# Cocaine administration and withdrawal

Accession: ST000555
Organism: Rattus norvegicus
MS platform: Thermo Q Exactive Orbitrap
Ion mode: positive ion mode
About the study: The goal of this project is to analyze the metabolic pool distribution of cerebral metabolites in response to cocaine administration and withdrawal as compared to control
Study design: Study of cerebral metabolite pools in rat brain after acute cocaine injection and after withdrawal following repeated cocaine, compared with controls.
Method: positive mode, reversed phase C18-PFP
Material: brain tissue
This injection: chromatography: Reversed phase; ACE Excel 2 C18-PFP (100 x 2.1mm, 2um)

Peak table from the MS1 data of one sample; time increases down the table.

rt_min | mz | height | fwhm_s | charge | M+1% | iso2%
2.42 | 686.2 | 6.0e4 | 3 | - | - | -
2.42 | 523.3 | 4.3e4 | 3 | - | - | -
2.42 | 698.2 | 3.4e4 | 3 | - | - | -
2.43 | 527.0 | 1.4e5 | 4 | - | - | -
2.43 | 262.2 | 1.1e5 | 2 | 1 | 29 | -
2.44 | 413.0 | 1.3e5 | 2 | 1 | 18 | -
2.44 | 206.1 | 1.2e5 | 2 | - | - | -
2.44 | 254.0 | 7.0e4 | 2 | 1 | 30 | -
2.44 | 743.3 | 5.0e4 | 2 | - | - | -
2.44 | 237.0 | 1.5e5 | 2 | 1 | 18 | -
2.44 | 395.5 | 1.4e5 | 3 | - | - | -
2.44 | 375.1 | 8.3e4 | 2 | - | - | -
2.44 | 626.6 | 8.0e4 | 3 | 1 | 43 | -
2.44 | 976.3 | 5.9e4 | 2 | - | - | -
2.44 | 283.2 | 5.3e4 | 2 | - | - | -
2.45 | 477.9 | 6.5e4 | 3 | - | - | -
2.45 | 240.3 | 5.4e4 | 3 | - | - | -
2.45 | 705.2 | 3.5e4 | 4 | - | - | -
2.46 | 261.2 | 1.4e5 | 2 | - | - | -
2.46 | 813.6 | 8.0e4 | 4 | - | - | -
2.46 | 795.7 | 6.9e4 | 2 | - | - | -
2.46 | 314.1 | 4.9e4 | 2 | - | - | -
2.46 | 610.6 | 4.3e4 | 5 | - | - | -
2.46 | 598.1 | 4.2e4 | 3 | - | - | -
2.46 | 207.2 | 8.1e4 | 4 | - | - | -
2.46 | 564.9 | 5.4e4 | 2 | - | - | -
2.46 | 642.8 | 5.0e4 | 2 | - | - | -
2.47 | 354.2 | 1.1e5 | 2 | - | - | -
2.47 | 813.1 | 7.6e4 | 4 | 1 | 43 | -
2.47 | 482.5 | 6.8e4 | 1 | - | - | -
2.47 | 545.3 | 4.9e4 | 2 | - | - | -
2.47 | 670.4 | 4.3e4 | 5 | 1 | 47 | -
2.47 | 643.5 | 4.3e4 | 2 | - | - | -
2.47 | 650.6 | 4.3e4 | 3 | - | - | -
2.47 | 930.9 | 3.9e4 | 2 | 1 | 37 | -
2.47 | 576.7 | 3.8e4 | 5 | - | - | -
2.47 | 546.0 | 3.6e4 | 2 | - | - | -
2.48 | 794.4 | 1.5e5 | 3 | - | - | -
2.48 | 494.6 | 6.6e4 | 4 | - | - | -
2.48 | 719.2 | 6.2e4 | 3 | - | - | -
2.48 | 426.0 | 5.4e4 | 3 | 1 | 37 | -
2.48 | 218.1 | 5.0e4 | 5 | - | - | -
2.48 | 495.1 | 1.3e5 | 2 | - | - | -
2.48 | 571.5 | 1.1e5 | 3 | - | - | -
2.48 | 719.1 | 5.4e4 | 3 | - | - | -
2.48 | 698.4 | 3.3e4 | 2 | - | - | -
2.49 | 440.0 | 7.3e4 | 2 | 1 | 27 | -
2.49 | 761.4 | 6.9e4 | 2 | 1 | 22 | -
2.49 | 457.3 | 5.8e4 | 2 | - | - | -
2.49 | 307.2 | 3.3e4 | 3 | - | - | -
2.49 | 284.3 | 3.3e4 | 7 | - | - | -
2.51 | 488.6 | 6.6e4 | 4 | 1 | 45 | 29
2.51 | 366.7 | 5.6e4 | 6 | - | - | -
2.51 | 438.3 | 4.6e4 | 2 | - | - | -
2.51 | 653.6 | 3.3e4 | 5 | - | - | -
2.51 | 195.1 | 6.9e4 | 7 | - | - | -
2.51 | 487.3 | 4.9e4 | 3 | - | - | -
2.52 | 179.2 | 5.9e4 | 2 | - | - | -
2.52 | 486.3 | 5.2e4 | 2 | - | - | -
2.53 | 402.5 | 9.5e4 | 4 | - | - | -
2.53 | 295.3 | 5.5e4 | 2 | - | - | -
2.53 | 143.2 | 3.6e4 | 20 | - | - | -
2.54 | 361.1 | 1.2e5 | 2 | - | - | -
2.54 | 300.1 | 7.8e4 | 3 | - | - | -
2.54 | 449.1 | 7.3e4 | 3 | 1 | 43 | -
2.54 | 433.0 | 7.3e4 | 3 | - | - | -
2.54 | 556.9 | 7.0e4 | 2 | - | - | -
2.54 | 558.0 | 6.1e4 | 3 | - | - | -
2.54 | 447.8 | 5.9e4 | 2 | - | - | -
2.54 | 362.2 | 5.8e4 | 2 | - | - | -
2.54 | 446.9 | 5.7e4 | 3 | - | - | -
2.54 | 192.2 | 5.6e4 | 2 | - | - | -
2.54 | 398.3 | 5.5e4 | 4 | - | - | -
2.54 | 152.2 | 5.1e4 | 12 | - | - | -
2.54 | 983.5 | 4.1e4 | 3 | - | - | -
2.54 | 855.3 | 3.5e4 | 2 | 1 | 58 | -
2.54 | 334.3 | 3.3e4 | 3 | - | - | -
2.55 | 364.2 | 1.4e5 | 1 | - | - | -
2.55 | 648.3 | 1.0e5 | 3 | - | - | -
2.55 | 658.3 | 9.8e4 | 2 | 1 | 30 | -
2.55 | 363.3 | 8.8e4 | 2 | - | - | -
2.55 | 442.4 | 8.2e4 | 4 | - | - | -
2.55 | 585.0 | 7.6e4 | 4 | 1 | 58 | -
2.55 | 586.9 | 6.6e4 | 3 | - | - | -
2.55 | 446.1 | 5.3e4 | 3 | - | - | -
2.55 | 356.0 | 5.1e4 | 2 | - | - | -
2.55 | 803.7 | 5.0e4 | 2 | 1 | 40 | -
2.55 | 796.1 | 4.4e4 | 4 | - | - | -
2.55 | 742.3 | 4.3e4 | 2 | - | - | -
2.55 | 544.4 | 4.3e4 | 2 | - | - | -
2.55 | 286.1 | 4.1e4 | 3 | - | - | -
2.55 | 355.3 | 3.9e4 | 3 | - | - | -
2.55 | 285.1 | 3.7e4 | 3 | - | - | -
2.55 | 564.6 | 3.7e4 | 3 | - | - | -
2.55 | 322.2 | 3.5e4 | 7 | - | - | -
2.55 | 593.5 | 3.3e4 | 4 | - | - | -
2.55 | 552.7 | 1.4e5 | 4 | - | - | -
2.55 | 572.9 | 1.4e5 | 2 | - | - | -
2.55 | 643.8 | 8.6e4 | 2 | - | - | -
2.55 | 576.9 | 8.1e4 | 2 | - | - | -
